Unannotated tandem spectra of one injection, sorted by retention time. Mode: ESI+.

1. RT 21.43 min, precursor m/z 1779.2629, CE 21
[1131.710,1000] [995.667,983] [213.914,896] [639.799,861]
[465.728,830] [166.977,817] [168.556,812] [201.437,802]
[764.598,792] [191.974,791]

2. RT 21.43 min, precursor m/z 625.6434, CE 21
[88.112,1000] [625.641,716] [513.258,371] [569.318,317]
[566.567,220] [339.842,209] [95.966,197] [270.229,192]
[447.168,183] [398.285,183]

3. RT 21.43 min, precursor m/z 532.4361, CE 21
[142.123,1000] [493.397,249] [227.117,234] [237.249,230]
[66.033,229] [153.106,203] [439.684,195]

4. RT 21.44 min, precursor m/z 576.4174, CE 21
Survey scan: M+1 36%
[88.112,1000] [203.085,561] [102.128,510] [576.417,224]
[250.236,106]

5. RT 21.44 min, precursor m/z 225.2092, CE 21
[100.112,1000] [102.128,932] [88.112,181] [55.922,100]

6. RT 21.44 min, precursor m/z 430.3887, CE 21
[158.964,1000] [60.081,180] [64.977,163] [430.388,110]
[360.028,101] [98.984,75] [231.097,70]

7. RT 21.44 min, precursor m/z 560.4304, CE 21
[170.154,1000] [322.334,462] [322.358,448] [109.014,428]

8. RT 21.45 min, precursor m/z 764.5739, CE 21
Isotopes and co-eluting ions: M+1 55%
[102.128,1000] [764.574,365]

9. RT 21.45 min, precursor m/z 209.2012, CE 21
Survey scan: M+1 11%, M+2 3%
[209.201,1000] [149.023,35] [167.034,6]

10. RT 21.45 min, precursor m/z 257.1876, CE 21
[257.188,1000] [195.012,20] [158.881,10] [187.226,9]

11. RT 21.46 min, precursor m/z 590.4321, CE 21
[102.128,1000] [590.429,271] [330.845,253] [117.015,146]

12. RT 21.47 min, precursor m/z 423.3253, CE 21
[423.326,1000] [363.791,216] [381.801,66] [78.922,61]
[246.947,60] [65.937,54]

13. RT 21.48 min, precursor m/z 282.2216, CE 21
[282.222,1000] [143.947,56] [211.805,46] [127.073,45]
[279.979,42] [107.986,40] [52.948,38]

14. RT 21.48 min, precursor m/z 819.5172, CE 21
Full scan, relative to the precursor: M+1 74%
[203.085,1000] [156.175,375] [362.993,259] [157.178,253]
[588.100,244] [124.970,219]

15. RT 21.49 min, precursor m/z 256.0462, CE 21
[256.046,1000] [194.009,579] [125.107,91] [88.076,84]

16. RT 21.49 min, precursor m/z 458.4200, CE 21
[88.112,1000] [194.951,848] [110.883,674] [307.758,665]
[315.778,625] [212.845,616] [369.722,599] [136.094,560]

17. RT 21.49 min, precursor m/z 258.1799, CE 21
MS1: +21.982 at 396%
[258.179,1000] [196.005,121] [86.054,30] [153.849,30]
[62.998,26] [59.025,24]

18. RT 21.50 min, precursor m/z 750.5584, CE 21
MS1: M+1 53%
[88.112,1000] [750.558,588]

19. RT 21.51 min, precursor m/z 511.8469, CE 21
[133.086,1000] [327.202,681] [89.060,636] [104.057,426]
[58.951,401] [86.972,334]

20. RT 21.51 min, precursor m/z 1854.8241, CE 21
[236.068,1000] [370.202,781] [1820.039,768] [277.232,699]

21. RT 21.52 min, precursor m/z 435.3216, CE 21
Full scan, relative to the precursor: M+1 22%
[435.325,1000] [137.820,560] [280.858,417] [253.745,407]
[308.711,379]

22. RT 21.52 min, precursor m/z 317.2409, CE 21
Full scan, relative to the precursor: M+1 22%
[102.128,1000] [266.107,91] [277.768,80] [95.995,77]
[312.862,74] [311.744,73] [89.941,72]

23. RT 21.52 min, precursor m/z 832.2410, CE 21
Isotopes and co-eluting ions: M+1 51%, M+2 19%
[832.240,1000] [355.070,638] [299.062,186] [221.084,155]
[225.043,109] [452.736,90] [415.038,89] [281.052,83]
[520.988,77] [270.284,68]

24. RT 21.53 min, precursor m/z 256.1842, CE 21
[256.184,1000] [194.009,42] [125.107,7]

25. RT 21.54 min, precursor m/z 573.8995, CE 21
[203.085,1000] [452.999,248] [410.197,219] [84.871,210]
[102.991,196] [63.022,195] [68.031,188]

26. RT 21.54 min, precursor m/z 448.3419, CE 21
[270.166,1000] [142.052,920] [68.095,910] [67.014,910]
[199.003,907] [324.890,902] [342.368,895]

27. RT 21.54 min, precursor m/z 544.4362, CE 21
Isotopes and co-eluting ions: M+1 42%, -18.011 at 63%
[227.083,1000] [154.159,890] [292.728,738] [130.087,670]
[102.128,658] [110.131,630] [252.863,629] [414.456,623]
[265.303,598] [516.019,587]

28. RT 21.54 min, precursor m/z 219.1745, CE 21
[219.174,1000] [177.091,32] [99.105,25] [75.078,24]
[100.072,23] [205.205,22] [49.975,21]

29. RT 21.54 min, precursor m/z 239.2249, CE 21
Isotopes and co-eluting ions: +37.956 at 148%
[102.128,1000] [202.065,126] [89.060,113] [183.006,101]
[229.192,87] [141.127,85] [221.812,83]

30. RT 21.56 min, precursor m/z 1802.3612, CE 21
[1162.314,1000] [1089.512,928] [1074.537,927] [178.496,871]
[247.530,859] [471.950,829] [236.076,815] [312.599,778]
[642.684,755] [199.836,738]

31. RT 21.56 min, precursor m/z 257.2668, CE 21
[257.267,1000] [195.013,20] [196.005,17] [155.052,11]
[208.052,10] [59.972,10]

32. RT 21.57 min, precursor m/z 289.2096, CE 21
[88.112,1000] [276.141,112] [110.912,111] [160.127,109]
[266.704,107] [106.041,106]

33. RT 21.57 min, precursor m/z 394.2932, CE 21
[209.118,1000] [152.031,934] [195.123,748] [149.024,668]
[150.027,650] [394.298,588] [203.071,579] [120.845,544]
[174.224,537] [321.034,536]

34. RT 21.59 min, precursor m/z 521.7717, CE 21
[330.845,1000] [521.772,624] [78.936,266] [190.193,249]
[102.128,245] [443.979,234] [370.183,227] [265.282,226]
[184.845,214]

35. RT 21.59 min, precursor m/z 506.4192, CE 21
[116.107,1000] [452.875,586] [102.128,562] [423.849,551]
[150.045,513] [55.898,460] [59.892,450]

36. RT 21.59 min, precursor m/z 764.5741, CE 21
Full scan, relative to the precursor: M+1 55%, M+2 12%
[102.128,1000] [764.574,390]

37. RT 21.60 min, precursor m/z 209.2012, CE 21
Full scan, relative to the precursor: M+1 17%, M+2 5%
[209.201,1000] [149.023,33] [167.034,8]

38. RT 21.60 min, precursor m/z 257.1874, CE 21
[257.187,1000] [195.012,29] [196.005,15] [241.008,10]
[91.871,10] [190.950,9] [206.002,9] [74.908,9]
[205.937,8]

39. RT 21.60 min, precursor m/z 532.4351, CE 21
[142.123,1000] [528.483,248] [238.272,210] [123.941,202]
[256.900,202] [326.027,198] [101.901,198]

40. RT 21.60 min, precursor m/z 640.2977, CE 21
[102.128,1000] [319.114,186] [111.116,168] [86.115,165]
[167.994,161] [379.342,156] [483.126,153] [342.218,149]
[625.021,148] [326.824,131]

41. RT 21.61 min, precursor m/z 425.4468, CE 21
[365.791,1000] [383.801,840] [347.943,518] [216.833,510]
[175.909,506] [275.706,451]

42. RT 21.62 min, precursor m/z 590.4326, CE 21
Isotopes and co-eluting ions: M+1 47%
[102.128,1000] [590.432,212] [208.223,132] [246.936,122]
[412.760,119] [313.220,116] [64.022,115] [540.855,114]
[200.951,111] [289.172,111]

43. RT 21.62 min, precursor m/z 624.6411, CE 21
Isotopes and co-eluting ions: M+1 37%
[88.112,1000] [624.635,470] [565.566,224] [221.084,130]
[239.095,96] [537.537,90] [295.102,83] [292.920,71]
[500.382,70] [299.306,69]

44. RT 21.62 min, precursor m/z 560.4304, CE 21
[170.154,1000] [158.964,981] [103.981,672] [88.112,635]
[308.975,590]

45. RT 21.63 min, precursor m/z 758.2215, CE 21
[758.221,1000] [299.062,257] [429.088,163] [359.028,143]
[355.070,139] [415.036,135] [281.051,115] [503.107,111]
[149.045,89] [221.084,85]

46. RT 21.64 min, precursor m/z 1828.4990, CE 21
[260.223,1000] [1778.999,958] [1128.762,928] [1535.533,898]
[198.198,897] [164.139,815] [161.818,797]

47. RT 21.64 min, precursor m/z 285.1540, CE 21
[285.154,1000] [243.107,907] [159.013,676] [201.060,511]
[116.966,457] [241.092,279] [80.948,100] [95.083,81]
[60.057,81] [225.798,75]

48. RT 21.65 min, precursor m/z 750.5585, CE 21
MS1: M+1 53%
[88.112,1000] [750.558,572]

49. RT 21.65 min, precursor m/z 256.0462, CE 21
[256.046,1000] [194.009,680] [125.107,138]

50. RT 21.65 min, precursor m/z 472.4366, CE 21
[102.128,1000] [159.088,484] [107.132,457] [87.013,440]

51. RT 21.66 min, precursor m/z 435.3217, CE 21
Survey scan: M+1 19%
[435.325,1000] [271.099,272] [74.879,234] [248.007,227]
[130.062,224] [65.044,218] [62.011,215]

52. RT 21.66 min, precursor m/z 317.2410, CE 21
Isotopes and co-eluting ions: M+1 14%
[102.128,1000] [156.187,89]

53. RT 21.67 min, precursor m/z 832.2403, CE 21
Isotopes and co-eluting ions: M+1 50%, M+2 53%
[832.238,1000] [355.070,661] [299.062,198] [149.045,160]
[221.084,131] [239.095,124] [281.052,114] [415.037,76]
[125.100,73] [158.964,71]

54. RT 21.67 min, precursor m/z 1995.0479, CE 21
[227.621,1000] [1266.260,986] [739.283,959] [807.963,942]
[219.698,941] [711.654,897] [293.337,883] [189.370,863]

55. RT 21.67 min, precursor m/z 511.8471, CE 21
[133.086,1000] [406.791,862] [469.792,835] [121.067,814]
[88.112,654] [168.987,643] [312.666,641] [286.292,600]
[186.790,585]

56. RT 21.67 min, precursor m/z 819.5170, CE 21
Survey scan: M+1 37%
[156.175,1000] [808.798,397] [156.138,369] [150.179,362]
[312.989,359] [479.160,342] [156.146,336] [140.040,304]

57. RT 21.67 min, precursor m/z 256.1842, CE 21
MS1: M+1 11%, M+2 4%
[256.184,1000] [194.009,42] [125.107,8] [157.079,5]

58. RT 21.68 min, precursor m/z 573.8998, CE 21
[388.666,1000] [171.358,810] [174.070,795] [73.464,774]
[205.756,766] [221.479,729]

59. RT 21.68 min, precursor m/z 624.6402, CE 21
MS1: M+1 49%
[88.112,1000] [513.258,364] [457.189,247] [330.772,191]
[174.093,181] [170.053,180] [194.094,180] [325.917,176]
[218.244,170] [76.971,169]

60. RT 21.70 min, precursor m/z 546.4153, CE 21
[156.138,1000] [411.314,254] [357.397,254] [158.964,251]
[322.970,239] [160.060,225] [212.109,219] [248.233,217]

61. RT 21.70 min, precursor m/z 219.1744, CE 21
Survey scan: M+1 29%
[219.174,1000] [181.197,23]

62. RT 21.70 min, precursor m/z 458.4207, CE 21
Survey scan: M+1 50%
[71.395,1000] [85.375,904] [59.812,848] [54.264,832]
[86.651,815] [88.732,800] [227.302,758]

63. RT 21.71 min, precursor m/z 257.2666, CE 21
[257.267,1000] [195.013,39] [196.005,14] [169.960,11]
[58.956,10] [211.260,10] [106.869,9]

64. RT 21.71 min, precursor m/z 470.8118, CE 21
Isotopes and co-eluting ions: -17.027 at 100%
[363.789,1000] [408.788,892] [392.480,536] [125.113,486]

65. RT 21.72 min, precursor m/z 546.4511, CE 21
[156.138,1000] [148.829,451] [240.257,438] [172.139,401]

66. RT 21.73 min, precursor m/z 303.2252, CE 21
[102.128,1000] [88.112,217] [261.728,81] [114.902,80]

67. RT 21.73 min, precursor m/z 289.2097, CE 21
[88.112,1000] [135.970,101] [80.944,87] [153.944,87]
[218.034,85]

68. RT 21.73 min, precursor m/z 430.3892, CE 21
[158.964,1000] [60.081,155] [430.390,135] [64.977,116]

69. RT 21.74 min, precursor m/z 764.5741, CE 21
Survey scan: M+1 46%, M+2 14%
[102.128,1000] [764.574,382]

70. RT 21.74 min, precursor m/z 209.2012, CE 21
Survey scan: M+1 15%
[209.201,1000] [149.023,37] [167.034,7]

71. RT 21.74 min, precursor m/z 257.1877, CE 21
[257.188,1000] [195.012,29] [202.090,16] [196.005,15]
[194.009,10] [78.930,9] [102.104,8] [173.907,8]
[89.089,8]

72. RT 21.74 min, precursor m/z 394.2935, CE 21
[209.117,1000] [150.027,846] [149.023,786] [151.028,740]
[225.839,693] [136.167,608] [391.010,592] [322.372,558]
[265.905,527] [284.249,518]

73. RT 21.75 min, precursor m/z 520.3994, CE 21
[315.909,1000] [408.186,979] [105.877,963] [160.080,929]
[406.763,901] [170.093,883] [338.392,875] [136.048,830]
[258.197,822] [147.879,808]

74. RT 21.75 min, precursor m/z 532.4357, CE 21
[142.123,1000] [142.158,270] [224.854,259] [144.029,256]

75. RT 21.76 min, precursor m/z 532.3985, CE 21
[142.123,1000] [396.377,266] [215.245,234] [380.667,224]
[186.858,201] [362.767,195]

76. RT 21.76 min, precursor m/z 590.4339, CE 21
[102.128,1000] [330.845,241] [590.433,192] [417.947,103]
[207.123,102] [398.146,89]

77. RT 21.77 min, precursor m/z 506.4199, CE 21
[116.107,1000] [480.283,821] [452.702,666] [95.953,612]
[246.756,609] [439.004,597] [243.918,594]

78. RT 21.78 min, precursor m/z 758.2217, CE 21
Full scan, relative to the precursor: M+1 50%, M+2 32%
[758.221,1000] [299.062,262] [359.028,137] [415.037,132]
[355.070,130] [281.051,120] [503.107,115] [429.088,100]
[341.019,100] [149.045,81]

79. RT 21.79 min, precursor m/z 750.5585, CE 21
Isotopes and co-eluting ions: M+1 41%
[88.112,1000] [750.558,530]

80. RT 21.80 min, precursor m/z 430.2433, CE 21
[158.964,1000] [430.243,658] [60.081,175] [64.977,122]
[406.872,109] [98.984,102] [165.834,89] [118.140,83]
[297.205,82] [117.956,80]

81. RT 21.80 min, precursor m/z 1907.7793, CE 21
[179.019,1000] [431.861,972] [495.363,965] [165.081,942]
[1685.902,931] [188.199,923] [1634.262,923] [430.714,879]
[150.303,868] [281.104,806]

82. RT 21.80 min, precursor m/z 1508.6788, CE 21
[442.908,1000] [303.500,979] [227.583,898] [1491.980,827]
[294.677,727]

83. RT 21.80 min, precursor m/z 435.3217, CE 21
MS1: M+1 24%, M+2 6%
[435.322,1000] [107.979,437] [382.890,395] [70.897,378]
[100.138,369] [322.230,355] [207.779,349] [65.956,332]

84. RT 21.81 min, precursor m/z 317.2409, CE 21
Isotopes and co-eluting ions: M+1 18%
[102.128,1000] [230.125,127]

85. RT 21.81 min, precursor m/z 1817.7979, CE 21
[524.115,1000] [921.730,964] [576.283,937] [1430.163,930]
[427.867,916] [951.445,844] [545.599,829]

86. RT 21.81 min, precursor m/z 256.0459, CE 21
[256.046,1000] [194.009,545] [125.107,106]

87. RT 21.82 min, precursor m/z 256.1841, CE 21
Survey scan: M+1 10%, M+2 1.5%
[256.184,1000] [194.009,34] [125.107,6] [157.080,6]

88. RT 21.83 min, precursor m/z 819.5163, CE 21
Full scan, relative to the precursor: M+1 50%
[156.175,1000] [258.161,671] [597.984,617] [322.069,580]
[200.169,578] [272.019,539] [184.936,538] [316.342,504]
[103.059,494] [94.976,493]

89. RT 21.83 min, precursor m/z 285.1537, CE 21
[285.153,1000] [243.107,693] [201.060,541] [159.013,526]
[116.966,295] [241.092,194] [74.974,92]

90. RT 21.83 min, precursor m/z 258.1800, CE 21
[258.179,1000] [196.005,97] [177.103,37] [68.971,34]

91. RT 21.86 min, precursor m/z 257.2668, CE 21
[257.267,1000] [195.013,40] [196.005,20] [92.925,14]

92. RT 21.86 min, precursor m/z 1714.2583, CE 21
[559.500,1000] [213.295,986] [775.501,824] [161.703,798]
[913.509,770] [207.687,717]

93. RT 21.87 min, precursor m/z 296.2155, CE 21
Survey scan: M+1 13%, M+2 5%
[296.216,1000] [207.186,429] [125.107,207] [90.977,48]

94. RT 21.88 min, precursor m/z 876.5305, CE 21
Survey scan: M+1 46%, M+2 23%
[876.531,1000] [133.086,207] [269.154,111] [121.065,110]
[105.070,100] [225.128,95] [863.582,86] [210.810,81]
[151.163,76] [358.307,73]

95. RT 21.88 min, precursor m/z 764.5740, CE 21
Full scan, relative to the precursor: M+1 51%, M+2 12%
[102.128,1000] [764.574,333]

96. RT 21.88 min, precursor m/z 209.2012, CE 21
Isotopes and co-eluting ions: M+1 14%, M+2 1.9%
[209.201,1000] [149.023,23]

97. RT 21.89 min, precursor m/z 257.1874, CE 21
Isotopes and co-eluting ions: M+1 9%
[257.187,1000] [195.012,18] [194.008,11] [76.874,9]
[129.094,9] [117.923,8]

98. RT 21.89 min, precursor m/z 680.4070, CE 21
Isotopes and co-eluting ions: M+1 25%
[680.406,1000] [133.086,250] [89.060,204] [88.112,165]
[117.055,117] [73.028,109] [662.049,93] [507.703,93]
[524.929,86] [158.965,83]

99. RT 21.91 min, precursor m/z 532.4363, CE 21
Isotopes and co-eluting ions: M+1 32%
[228.140,1000] [81.435,979] [68.240,891] [365.140,865]
[190.642,854] [114.888,748]

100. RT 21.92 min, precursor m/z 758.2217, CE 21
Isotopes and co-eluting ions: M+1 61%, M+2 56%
[758.221,1000] [299.062,293] [281.051,173] [503.106,159]
[415.036,156] [355.069,153] [359.028,131] [429.088,116]
[341.018,77] [149.045,68]

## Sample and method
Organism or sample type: Homo sapiens; human cytomegalovirus
Mass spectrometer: Thermo Orbitrap Exploris 240
Study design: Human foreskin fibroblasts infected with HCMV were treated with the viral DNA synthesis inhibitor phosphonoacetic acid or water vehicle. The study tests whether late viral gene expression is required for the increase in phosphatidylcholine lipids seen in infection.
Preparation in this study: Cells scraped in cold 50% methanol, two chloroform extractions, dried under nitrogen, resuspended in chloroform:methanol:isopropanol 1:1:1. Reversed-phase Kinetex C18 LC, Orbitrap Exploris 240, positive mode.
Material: cultured primary fibroblast cells
Method: positive mode, reversed phase C18
Treatment: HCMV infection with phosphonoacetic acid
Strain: primary human foreskin fibroblasts (HFF)
Time: 72 hours post infection
Dose: 100 ug/mL
Study: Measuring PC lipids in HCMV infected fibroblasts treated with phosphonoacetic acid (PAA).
